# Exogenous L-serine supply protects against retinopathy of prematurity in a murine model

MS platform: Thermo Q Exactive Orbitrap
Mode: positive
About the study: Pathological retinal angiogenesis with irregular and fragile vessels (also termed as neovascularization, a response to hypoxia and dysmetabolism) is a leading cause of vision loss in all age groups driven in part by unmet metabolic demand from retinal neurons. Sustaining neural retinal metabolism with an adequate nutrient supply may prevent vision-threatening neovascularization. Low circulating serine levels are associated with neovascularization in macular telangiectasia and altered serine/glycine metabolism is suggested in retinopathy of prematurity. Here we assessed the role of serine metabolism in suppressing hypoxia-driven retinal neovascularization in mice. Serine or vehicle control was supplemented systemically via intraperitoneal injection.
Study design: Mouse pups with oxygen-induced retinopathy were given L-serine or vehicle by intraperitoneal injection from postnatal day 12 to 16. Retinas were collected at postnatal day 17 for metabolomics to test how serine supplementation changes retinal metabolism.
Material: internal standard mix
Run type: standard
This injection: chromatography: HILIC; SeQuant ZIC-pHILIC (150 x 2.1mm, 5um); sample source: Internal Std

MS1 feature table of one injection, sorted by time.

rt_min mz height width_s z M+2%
9.91 129.0640 5.5e4 12 - -
9.91 271.0808 3.0e4 14 - -
9.91 111.0812 2.9e4 11 - -
9.91 194.1119 2.6e4 12 - -
9.91 190.1011 2.0e4 11 - -
9.91 230.0634 2.0e4 11 - -
9.91 114.0727 1.7e4 12 - -
9.91 235.0679 1.6e4 12 - -
9.91 186.0575 1.6e4 375 - -
9.91 116.0883 1.5e4 12 - -
9.91 100.0662 1.2e4 10 - -
9.91 270.0469 1.1e4 12 - -
9.91 449.1541 1.1e4 10 - -
9.91 176.0889 1.0e4 12 - -
9.91 421.1550 1.0e4 11 - -
9.91 429.1469 9.3e3 53 - -
9.91 87.0921 8.2e3 68 - -
9.91 247.1657 7.0e3 52 - -
9.91 95.0495 6.9e3 14 - -
9.91 150.0546 6.2e3 61 - -
9.93 252.0452 3.6e4 12 - -
9.93 126.0725 2.9e4 14 - -
9.93 288.2020 1.7e4 32 - -
9.93 165.0541 1.1e4 14 - -
9.93 213.0862 9.9e3 11 - -
9.93 193.1140 7.9e3 8 - -
9.93 82.0656 6.5e3 36 - -
9.93 96.0115 6.5e3 39 - -
9.96 270.0846 3.5e4 14 - -
9.96 155.0701 3.2e4 17 - -
9.98 258.0533 1.5e4 18 - -
9.98 175.0572 1.4e4 15 - -
9.98 78.3655 6.3e3 58 - -
10.00 204.0861 7.3e3 119 - -
10.00 185.1167 6.1e3 48 - -
10.02 162.1120 1.1e4 30 - -
10.05 105.9536 5.6e4 28 - -
10.05 160.0964 6.7e3 91 - -
10.05 158.1648 6.5e3 14 - -
10.07 235.0918 1.0e4 12 - -
